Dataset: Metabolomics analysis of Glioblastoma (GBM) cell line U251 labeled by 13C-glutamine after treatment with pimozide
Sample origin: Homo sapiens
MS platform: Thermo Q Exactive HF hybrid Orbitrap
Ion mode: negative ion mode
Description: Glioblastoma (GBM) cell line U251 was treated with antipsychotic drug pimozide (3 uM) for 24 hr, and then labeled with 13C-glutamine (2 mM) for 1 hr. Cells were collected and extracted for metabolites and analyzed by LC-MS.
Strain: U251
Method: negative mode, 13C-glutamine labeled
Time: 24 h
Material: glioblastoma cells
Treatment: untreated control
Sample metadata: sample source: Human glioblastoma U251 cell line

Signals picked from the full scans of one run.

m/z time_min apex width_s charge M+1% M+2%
347.927 1.06 5.6e5 2 - - -
358.707 1.06 5.6e5 2 - - -
479.743 1.06 5.0e5 1 - - -
504.674 1.06 4.9e5 2 - - -
523.800 1.06 4.8e5 1 - - -
465.842 1.06 4.7e5 1 - - -
189.950 1.06 3.7e5 1 - - -
486.667 1.06 3.5e5 1 - - -
419.787 1.06 1.9e5 1 - - -
586.613 1.06 1.9e5 1 - - -
168.858 1.06 1.5e6 2 - - -
307.864 1.06 1.2e6 2 - - -
70.946 1.06 1.1e6 3 - - -
300.749 1.06 9.0e5 2 - - -
233.968 1.06 8.9e5 2 - - -
72.943 1.06 7.9e5 3 - - -
421.784 1.06 6.0e5 2 - - -
481.740 1.06 5.8e5 2 - - -
423.781 1.06 5.8e5 1 - - -
352.783 1.06 4.3e5 2 - - -
407.883 1.06 3.9e5 2 - - -
402.736 1.06 3.9e5 2 - - -
539.698 1.06 3.9e5 1 - - -
483.736 1.06 3.4e5 1 - - -
497.714 1.06 2.3e5 1 - - -
484.671 1.06 2.0e5 2 - - -
467.839 1.06 2.0e5 1 - - -
541.694 1.06 1.9e5 1 - - -
613.631 1.06 1.7e5 1 - - -
525.797 1.06 1.5e5 1 - - -
303.870 1.06 1.1e6 3 - - -
298.751 1.06 4.5e5 2 - - -
437.759 1.06 3.9e5 1 - - -
215.984 1.06 1.7e5 2 - - -
189.858 1.06 1.6e5 3 - - -
321.840 1.06 4.9e5 1 - - -
439.755 1.06 2.1e5 1 - - -
477.789 1.06 2.0e5 1 - - -
96.015 1.06 1.9e5 1 - - -
379.799 1.06 1.5e5 1 - - -
466.831 1.07 7.2e5 1 - - -
245.911 1.07 5.4e5 1 - - -
138.971 1.07 4.4e5 1 - - -
461.815 1.07 4.3e5 1 - - -
519.773 1.07 3.9e5 1 - - -
475.791 1.07 3.8e5 1 - - -
482.805 1.07 3.7e5 1 - - -
478.810 1.07 2.3e5 1 - - -
401.858 1.07 1.4e6 1 - - -
404.879 1.07 1.4e6 2 - - -
229.013 1.07 1.2e6 2 - - -
464.834 1.07 1.0e6 1 - - -
399.862 1.07 9.7e5 2 - - -
408.873 1.07 9.3e5 1 - - -
422.849 1.07 8.7e5 1 - - -
462.837 1.07 7.3e5 1 - - -
403.856 1.07 6.9e5 1 - - -
417.834 1.07 6.5e5 1 - - -
522.792 1.07 6.4e5 1 - - -
459.817 1.07 5.9e5 1 - - -
420.853 1.07 5.6e5 1 - - -
480.807 1.07 5.4e5 1 - - -
359.875 1.07 5.3e5 1 - - -
524.789 1.07 5.0e5 1 - - -
345.897 1.07 4.5e5 2 - - -
309.861 1.07 4.2e5 2 - - -
249.906 1.07 4.2e5 2 - - -
580.751 1.07 4.0e5 1 - - -
520.795 1.07 4.0e5 1 - - -
419.830 1.07 2.2e5 1 - - -
319.844 1.07 1.7e5 1 - - -
348.917 1.07 1.6e6 3 - - -
341.903 1.07 1.4e6 2 - - -
343.900 1.07 1.1e6 4 - - -
306.933 1.07 1.1e6 2 - - -
301.916 1.07 7.4e5 2 - - -
243.923 1.07 4.9e5 2 - - -
538.766 1.07 4.5e5 1 - - -
323.838 1.07 2.2e5 2 - - -
326.935 1.07 7.4e5 2 - - -
424.847 1.07 2.6e5 2 - - -
276.935 1.07 2.1e5 5 - - -
219.046 1.08 8.3e5 1 - - -
286.955 1.08 6.4e5 2 - - -
287.939 1.08 5.4e5 1 - - -
235.942 1.08 4.7e5 2 - - -
484.995 1.08 3.9e5 2 - - -
415.836 1.08 3.9e5 1 - - -
468.875 1.08 2.0e5 2 - - -
364.061 1.08 1.5e6 2 - - -
104.035 1.08 1.5e6 5 - - -
304.936 1.08 1.3e6 4 - - -
208.019 1.08 1.2e6 5 - - -
299.919 1.08 9.8e5 5 - - -
369.078 1.08 8.3e5 1 - - -
324.938 1.08 8.1e5 2 - - -
147.043 1.08 6.8e5 4 - - -
243.957 1.08 6.7e5 2 - - -
362.894 1.08 6.4e5 2 - - -
364.892 1.08 5.9e5 2 - - -
282.954 1.08 5.6e5 2 - - -
240.958 1.08 5.6e5 2 - - -
357.877 1.08 5.4e5 1 - - -
321.919 1.08 5.3e5 1 - - -
350.914 1.08 5.3e5 2 - - -
319.922 1.08 5.2e5 2 - - -
342.909 1.08 4.1e5 1 - - -
359.044 1.08 3.7e5 2 - - -
264.973 1.08 2.3e5 2 - - -
208.008 1.08 2.2e5 5 - - -
386.938 1.08 2.0e5 5 - - -
270.974 1.08 2.0e5 1 - - -
271.918 1.08 1.9e5 1 - - -
241.960 1.08 1.6e6 5 - - -
347.096 1.08 1.5e6 4 - - -
315.081 1.08 1.2e6 4 - - -
263.959 1.08 1.0e6 5 - - -
188.052 1.08 1.0e6 6 - - -
152.060 1.08 1.0e6 4 - - -
248.974 1.08 9.6e5 4 - - -
275.053 1.08 8.7e5 5 - - -
337.063 1.08 7.3e5 2 - - -
284.950 1.08 6.7e5 3 - - -
292.956 1.08 6.7e5 3 - - -
479.978 1.08 6.2e5 1 - - -
323.107 1.08 5.5e5 2 - - -
422.020 1.08 5.1e5 1 - - -
210.016 1.08 4.1e5 3 - - -
277.936 1.08 2.5e5 3 - - -
410.918 1.08 2.4e5 5 - - -
324.130 1.08 2.4e5 2 - - -
350.962 1.08 9.1e5 4 - - -
400.038 1.08 6.6e5 1 - - -
221.975 1.08 5.6e5 2 - - -
408.920 1.08 5.3e5 2 - - -
200.023 1.08 4.6e5 1 - - -
358.053 1.08 2.8e5 2 - - -
427.035 1.08 2.2e5 1 - - -
219.978 1.08 1.2e6 4 - - -
293.003 1.08 1.0e6 4 - - -
297.106 1.08 1.0e6 4 - - -
298.059 1.08 5.7e5 1 - - -
250.860 1.08 5.3e5 3 - - -
189.035 1.08 4.3e5 2 - - -
220.032 1.08 2.0e5 3 - - -
521.981 1.08 1.9e5 2 - - -
253.010 1.09 9.3e5 4 - - -
230.000 1.09 7.6e5 2 - - -
183.963 1.09 6.1e5 1 - - -
218.801 1.09 5.0e5 1 - - -
464.021 1.09 2.6e5 1 - - -
345.945 1.09 6.2e5 3 - - -
303.001 1.09 5.0e5 1 - - -
159.845 1.09 2.5e5 5 - - -
239.925 1.09 2.5e5 2 - - -
293.042 1.09 2.3e5 2 - - -
243.923 1.09 2.2e5 3 - - -
292.072 1.09 1.4e6 7 - - -
187.038 1.09 1.4e6 3 - - -
194.002 1.09 7.7e5 3 - - -
152.083 1.09 2.4e5 7 - - -
189.989 1.09 1.3e6 6 - - -
134.037 1.09 1.1e6 4 - - -
168.043 1.09 8.1e5 3 - - -
242.080 1.09 5.4e5 1 - - -
192.988 1.09 5.1e5 2 - - -
363.011 1.09 1.7e5 1 - - -
286.819 1.09 1.6e5 1 - - -
294.069 1.10 4.8e5 2 - - -
403.903 1.10 4.2e5 3 - - -
211.971 1.10 4.0e5 2 - - -
270.037 1.10 3.3e5 4 - - -
350.030 1.10 2.3e5 5 - - -
306.082 1.10 2.0e5 1 - - -
277.051 1.10 1.8e5 1 - - -
218.034 1.10 1.1e6 6 - - -
170.902 1.10 5.0e5 3 - - -
191.986 1.10 5.1e5 2 - - -
214.048 1.10 4.9e5 2 - - -
136.918 1.11 1.2e6 9 - - -
154.028 1.11 6.0e5 3 - - -
74.025 1.11 5.6e5 4 - - -
345.089 1.11 3.7e5 2 - - -
286.996 1.11 1.8e5 1 - - -
214.033 1.11 1.7e5 2 - - -
287.986 1.11 8.2e5 4 - - -
216.928 1.11 5.7e5 3 - - -
220.797 1.11 3.9e5 5 - - -
264.926 1.11 2.2e5 4 - - -
82.972 1.11 1.5e6 9 - - -
248.863 1.11 5.0e5 2 - - -
198.918 1.11 1.6e5 2 - - -
120.012 1.11 1.2e6 2 - - -
206.967 1.11 3.7e5 4 - - -
200.015 1.11 2.2e5 2 - - -
459.004 1.11 1.9e5 5 - - -
244.022 1.12 6.6e5 3 - - -
479.979 1.12 4.9e5 0 - - -
328.980 1.12 4.8e5 3 - - -
437.022 1.12 4.6e5 1 - - -
